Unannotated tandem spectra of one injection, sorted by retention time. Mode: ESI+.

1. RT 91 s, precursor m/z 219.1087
84.045 11
84.961 12
176.993 15
217.105 100
219.108 43

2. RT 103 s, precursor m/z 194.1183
89.066 7
125.961 6
131.081 9
133.084 5
135.040 26
146.942 10
165.006 12
169.970 11
170.976 5
180.003 7
188.001 8
194.117 100

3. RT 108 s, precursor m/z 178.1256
91.058 21
119.047 100
132.005 14
155.974 23
158.956 13
159.942 10

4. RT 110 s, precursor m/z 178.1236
91.055 12
119.049 25
136.070 4
152.947 5
153.053 7
154.994 5
174.987 4
178.121 100

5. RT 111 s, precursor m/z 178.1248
91.054 14
119.048 35
126.007 5
128.949 7
178.124 100

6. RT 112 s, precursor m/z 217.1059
121.065 4
128.977 6
144.040 10
156.934 7
169.030 8
174.896 5
176.934 7
192.965 5
194.069 10
217.102 100

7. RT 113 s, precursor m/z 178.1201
91.052 4
95.048 3
118.992 4
119.048 15
128.950 5
128.986 3
134.095 4
151.129 4
163.046 3
166.016 5
178.122 100

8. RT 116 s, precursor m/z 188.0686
84.050 8
113.965 6
117.057 6
118.066 10
119.976 4
124.123 4
125.959 3
128.951 4
129.056 6
134.971 4
141.957 4
142.060 3
143.074 4
144.081 17
145.078 10
145.929 11
146.060 39
148.092 4
160.080 9
170.060 13
181.923 6
188.072 100

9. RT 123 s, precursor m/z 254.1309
87.045 4
89.060 40
90.060 3
103.040 35
105.047 3
121.083 10
131.070 7
132.069 3
133.086 27
147.067 4
149.105 2
151.093 4
157.975 3
161.003 2
163.090 2
175.102 3
177.111 6
194.964 3
200.926 3
207.123 22
239.108 2
239.146 100

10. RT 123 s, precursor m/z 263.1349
132.099 4
155.903 4
177.067 3
192.136 3
211.136 3
216.961 2
252.891 3
261.041 2
261.129 100
263.132 32

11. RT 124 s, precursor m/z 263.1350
167.030 2
261.129 100
263.134 22

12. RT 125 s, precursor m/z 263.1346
261.130 100
263.135 24

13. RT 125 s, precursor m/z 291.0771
89.059 5
132.100 7
133.019 9
163.026 6
171.046 7
171.119 6
174.066 6
177.040 9
192.091 8
220.990 11
221.071 7
231.078 12
239.023 6
239.080 6
242.086 8
243.143 6
245.080 5
253.155 6
273.046 5
289.010 6
289.090 100
291.081 52

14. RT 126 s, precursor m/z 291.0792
115.006 4
116.965 7
130.084 6
132.964 6
145.004 5
163.065 5
185.088 5
189.940 10
203.059 6
214.145 6
218.065 6
221.061 4
223.868 4
231.084 6
233.067 6
243.151 8
248.895 5
249.038 7
251.068 5
289.047 6
289.087 100
291.080 57

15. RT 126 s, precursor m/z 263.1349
109.107 2
261.129 100
263.136 42

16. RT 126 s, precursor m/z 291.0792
90.975 3
115.010 4
118.944 4
130.087 3
139.045 3
163.029 3
187.058 4
195.057 7
203.064 4
210.986 3
219.028 3
231.087 4
232.085 3
239.091 3
248.027 3
255.005 4
257.164 3
264.825 3
268.886 3
274.094 4
289.089 100
291.077 34

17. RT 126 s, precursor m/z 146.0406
91.023 9
97.062 10
117.044 10
121.965 10
126.045 31
132.960 6
133.016 5
135.019 8
135.051 22
146.040 100

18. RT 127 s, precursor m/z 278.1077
124.111 6
147.011 12
149.021 11
174.116 10
174.135 11
179.070 8
183.907 11
218.107 8
219.108 8
225.059 11
237.029 10
249.152 9
251.087 9
275.108 23
276.112 100
278.108 22

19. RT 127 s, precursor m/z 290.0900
123.044 20
125.080 28
130.085 49
172.051 19
177.038 26
183.936 39
188.132 24
197.116 23
218.998 24
223.110 22
226.094 22
227.184 24
227.207 29
228.048 25
231.081 42
232.980 17
233.069 20
235.173 37
261.067 18
271.863 21
288.147 35
290.091 100

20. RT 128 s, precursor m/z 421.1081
107.087 19
128.070 7
151.046 6
155.147 14
162.136 8
169.014 9
172.090 9
172.987 6
190.985 6
195.052 10
224.974 7
227.197 8
251.161 7
272.135 6
277.046 12
301.990 7
308.088 7
309.067 7
345.253 9
357.201 6
386.464 11
421.110 100

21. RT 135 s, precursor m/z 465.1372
141.960 4
143.105 5
166.091 4
193.053 5
197.060 5
201.086 5
269.126 5
271.148 6
283.174 13
305.161 11
309.130 4
328.137 4
347.064 4
347.175 6
357.075 5
368.008 5
422.104 5
423.112 6
444.193 4
455.441 5
463.225 4
465.139 100

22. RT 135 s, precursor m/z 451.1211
85.066 9
121.085 5
142.932 4
187.060 6
191.039 4
222.046 7
235.096 5
277.096 9
283.114 6
287.126 6
327.028 7
331.168 11
332.179 7
337.874 5
351.086 6
354.053 7
357.054 4
371.206 5
410.059 6
429.006 4
448.211 5
451.120 100

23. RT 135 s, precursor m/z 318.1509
123.044 19
162.101 27
178.049 24
179.048 25
190.017 29
204.136 20
208.030 42
213.117 29
231.084 24
240.024 19
257.090 30
278.055 33
298.172 24
318.152 100

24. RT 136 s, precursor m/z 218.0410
84.959 45
86.059 45
123.084 40
141.055 55
144.079 100
152.961 42
155.086 67
174.966 45
181.115 40
189.047 28
204.939 48
213.948 57

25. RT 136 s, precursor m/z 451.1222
121.037 4
126.090 4
145.017 4
169.063 4
233.072 5
233.149 4
238.106 6
283.116 6
301.973 6
317.136 6
330.270 6
331.170 9
332.172 4
346.098 3
360.250 5
379.984 6
380.951 5
394.936 6
415.206 4
431.305 4
433.214 6
451.122 100

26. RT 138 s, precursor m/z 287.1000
89.057 21
93.067 6
130.086 10
133.085 9
134.059 7
134.088 5
135.090 5
177.112 14
179.124 12
189.129 5
211.070 6
227.204 6
230.067 7
241.155 5
242.118 7
243.134 6
268.264 5
270.075 9
272.081 5
285.107 5
285.183 14
287.099 100

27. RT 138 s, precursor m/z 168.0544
84.964 5
88.991 4
113.034 5
117.039 4
121.082 4
126.041 12
134.977 7
139.052 21
139.074 3
148.058 13
154.040 5
168.055 100

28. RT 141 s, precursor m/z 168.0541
84.959 25
95.024 10
117.039 11
125.987 9
139.050 30
148.058 7
168.054 100

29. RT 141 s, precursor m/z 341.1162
83.044 70
87.045 100
128.067 77
137.082 60
149.013 95
167.035 72
177.140 44
195.058 47
196.076 56
236.034 42
253.106 67
262.016 70
264.894 63
269.091 63
272.987 49
273.127 47
279.044 44
298.975 67
305.121 42
305.159 49
323.263 40
324.166 100

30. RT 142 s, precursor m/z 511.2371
121.098 6
175.147 5
197.020 5
199.094 6
215.138 7
224.059 5
227.080 7
240.182 5
241.155 5
269.154 5
277.162 7
345.104 6
349.182 13
353.111 6
379.995 6
380.054 6
423.149 6
451.040 6
509.098 6
509.166 63
509.235 6
511.235 100

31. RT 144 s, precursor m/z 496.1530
99.079 16
116.074 20
181.101 19
186.083 17
192.149 15
193.085 20
255.068 18
281.084 16
299.183 24
299.953 22
319.199 15
331.169 23
369.173 17
375.199 100
384.140 19
391.150 19
396.185 22
450.210 19
458.060 19
468.309 20
493.111 17
496.152 76

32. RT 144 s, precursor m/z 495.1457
157.070 4
184.117 5
233.091 5
239.087 11
247.073 4
255.158 6
263.132 4
286.039 5
313.161 3
327.122 4
337.029 3
354.209 5
375.199 14
377.095 4
413.231 4
415.198 3
448.020 6
451.113 5
456.277 4
477.251 4
493.210 6
495.149 100

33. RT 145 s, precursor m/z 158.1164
84.083 3
95.088 4
106.992 8
112.973 4
114.972 4
115.937 5
116.985 5
125.036 4
128.952 3
133.968 3
140.106 7
142.077 4
150.064 4
156.103 4
158.116 100

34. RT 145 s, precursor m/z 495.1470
81.067 5
121.100 7
135.114 5
175.141 5
180.103 9
183.078 14
195.102 5
207.053 6
272.145 5
297.116 8
318.949 5
327.153 5
334.165 4
375.168 8
375.206 16
394.893 7
425.203 7
444.964 6
452.969 6
465.723 7
478.175 5
495.148 100

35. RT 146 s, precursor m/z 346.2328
89.059 41
90.062 3
133.085 45
134.089 4
177.111 17
178.115 4
221.138 4
239.148 3
283.173 3
327.200 100
328.203 31
329.207 4
344.227 6

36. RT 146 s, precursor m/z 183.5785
97.969 11
105.027 11
110.070 8
113.967 5
114.956 9
117.041 9
123.080 6
124.988 12
125.963 12
126.041 10
139.050 50
141.955 6
145.018 32
148.056 22
159.969 18
161.063 100
161.814 8
161.862 6
162.065 10
163.031 15
181.036 7

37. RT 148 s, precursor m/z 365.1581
305.157 13
306.161 3
363.162 100
365.162 10

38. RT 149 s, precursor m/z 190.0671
113.093 3
114.969 4
117.038 5
119.035 5
120.079 4
127.045 6
130.045 4
139.052 11
145.017 5
148.055 23
160.881 4
161.064 61
167.839 7
168.058 11
171.038 3
186.934 7
190.067 100

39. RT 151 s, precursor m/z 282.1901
81.069 6
89.058 16
90.065 10
97.107 8
133.082 13
141.023 13
163.151 7
166.056 7
177.110 21
178.112 18
181.097 7
196.958 6
205.085 7
213.035 6
220.939 9
232.068 7
243.023 8
252.156 9
261.003 8
265.168 36
279.015 9
282.187 100

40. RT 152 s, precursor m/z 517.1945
89.059 7
123.083 12
133.064 6
152.039 6
181.052 8
182.974 8
213.085 7
234.096 6
243.093 6
269.170 7
318.201 8
335.018 6
384.123 6
404.268 7
426.997 7
432.269 6
437.235 100
438.238 28
439.244 6
453.069 7
468.003 7
515.277 9

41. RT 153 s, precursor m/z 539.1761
133.088 9
159.079 7
188.103 7
241.072 7
254.103 8
255.156 8
260.097 10
261.083 8
263.108 9
282.091 7
306.967 9
343.206 8
348.963 9
374.018 11
378.149 8
436.117 7
437.256 10
494.959 11
501.033 7
526.561 8
536.315 11
539.177 100

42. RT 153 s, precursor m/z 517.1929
132.012 10
136.078 10
145.066 10
161.134 11
163.009 10
179.038 11
219.050 10
257.124 11
262.107 11
305.062 10
335.975 11
359.082 10
371.222 11
374.128 12
412.253 17
437.197 13
437.240 100
438.235 10
443.105 10
473.120 10
477.070 12
514.255 11

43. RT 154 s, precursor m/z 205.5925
89.059 4
100.941 5
126.043 12
138.043 6
139.051 33
143.006 7
145.017 35
145.066 4
146.022 4
152.061 7
156.026 4
161.065 100
163.026 15
163.068 6
168.794 4
181.034 10
183.076 96
187.028 9
188.018 5
189.039 20
191.051 4
195.053 4

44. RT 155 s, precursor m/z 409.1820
349.183 15
350.181 2
407.187 100
409.183 55

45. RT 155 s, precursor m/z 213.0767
124.072 12
126.026 12
137.037 12
139.052 36
142.982 12
145.016 19
147.036 29
155.049 12
158.997 17
161.065 33
163.054 12
177.058 14
179.002 15
181.229 22
182.059 12
183.080 90
190.066 13
191.061 12
192.070 12
194.082 14
197.151 13
213.078 100

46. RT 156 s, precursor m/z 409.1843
349.183 11
350.186 2
407.188 100
409.186 11

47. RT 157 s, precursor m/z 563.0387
293.013 100
293.098 2
294.019 16
295.010 11
330.009 2
429.185 2
481.262 13
482.270 3

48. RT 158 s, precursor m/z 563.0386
271.034 2
293.014 100
294.016 12
295.005 8
312.025 3
415.259 3
481.261 18
482.266 5
549.248 2

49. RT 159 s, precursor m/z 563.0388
89.058 7
133.084 3
157.011 2
271.035 2
276.971 3
293.013 100
293.210 2
294.019 16
295.012 4
295.237 2
309.982 3
310.969 3
311.014 4
315.007 3
375.119 2
415.261 3
416.245 3
461.038 3
481.262 14
496.115 3
547.338 3
561.232 3

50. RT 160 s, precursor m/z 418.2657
89.060 72
90.060 20
103.038 100
103.074 30
131.065 18
133.086 24
134.087 15
177.111 46
191.091 17
199.103 14
235.119 54
251.148 35
279.138 15
295.172 15
305.156 14
353.184 87
363.161 38
399.188 99
400.189 18
415.248 18
416.213 85
416.256 46

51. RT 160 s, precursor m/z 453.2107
99.985 1
123.092 1
164.956 1
170.015 1
192.906 1
210.088 1
217.060 1
228.903 1
251.178 1
262.931 1
268.168 1
318.935 1
381.237 1
412.928 1
415.135 1
423.145 1
426.663 1
445.044 2
450.218 1
451.215 4
451.288 2
453.210 100

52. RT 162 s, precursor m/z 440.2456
437.235 79
438.239 100
440.244 3

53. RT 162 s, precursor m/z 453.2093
393.210 13
451.215 100
453.212 32

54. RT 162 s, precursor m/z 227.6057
101.060 5
117.036 5
122.063 7
139.050 7
145.016 37
152.059 8
160.057 8
161.065 27
163.027 8
174.070 6
180.104 9
181.035 9
183.077 63
189.040 28
190.045 5
196.082 7
199.077 6
205.004 6
205.090 100
207.051 14
208.094 15
218.098 9

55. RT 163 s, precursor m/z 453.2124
393.209 12
451.214 100
453.215 9

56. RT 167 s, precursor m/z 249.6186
115.007 4
117.040 4
145.017 38
145.963 5
161.063 30
163.027 15
182.045 4
183.080 22
184.082 4
188.118 5
189.043 25
189.937 5
191.049 5
205.091 20
207.054 24
215.058 5
220.069 5
225.068 5
227.102 100
233.044 8
233.070 50
234.074 13

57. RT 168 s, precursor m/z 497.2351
148.986 1
182.067 1
217.053 1
324.057 1
415.073 1
431.140 1
437.237 2
438.241 1
475.191 1
494.223 1
495.050 1
495.168 1
495.240 15
497.237 100

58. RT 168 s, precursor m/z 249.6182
111.031 6
124.992 5
126.042 5
139.050 7
145.016 38
148.054 9
161.065 48
163.026 26
183.077 46
189.043 32
196.087 4
205.090 45
206.092 5
207.051 41
207.832 7
209.048 4
227.075 5
227.102 100
233.068 39
234.076 8

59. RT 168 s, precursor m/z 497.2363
437.235 13
438.240 2
495.241 100
497.237 27

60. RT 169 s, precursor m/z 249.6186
89.056 11
124.992 13
139.050 19
143.003 10
145.014 16
161.008 12
161.064 31
163.028 38
174.072 19
177.086 10
183.079 36
189.045 71
204.086 13
205.091 79
207.053 63
208.049 11
211.048 12
218.758 9
227.103 100
228.104 12
233.070 64
240.114 11

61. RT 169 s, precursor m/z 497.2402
437.235 11
438.238 3
495.241 100
497.240 10

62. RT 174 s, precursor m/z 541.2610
481.263 13
482.265 3
539.267 100
541.262 48

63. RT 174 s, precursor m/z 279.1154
90.890 18
119.022 17
137.033 24
138.033 17
147.037 47
159.047 15
160.046 67
163.980 14
174.068 15
182.054 16
183.077 38
189.807 15
205.018 34
214.992 14
218.102 17
222.018 20
227.056 15
227.105 15
235.083 21
239.005 20
270.128 21
279.115 100

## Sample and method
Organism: Homo sapiens
MS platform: maXis impact HD
Preparation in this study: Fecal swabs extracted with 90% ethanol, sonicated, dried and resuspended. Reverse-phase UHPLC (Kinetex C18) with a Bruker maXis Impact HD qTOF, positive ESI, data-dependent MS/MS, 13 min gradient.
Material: stool (fecal swab)
Method: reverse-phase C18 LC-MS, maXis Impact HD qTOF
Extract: 90% ethanol-water
Title: American Gut Phase 1 - Metabolomics
Keywords: human, stool, fecal, metabolome
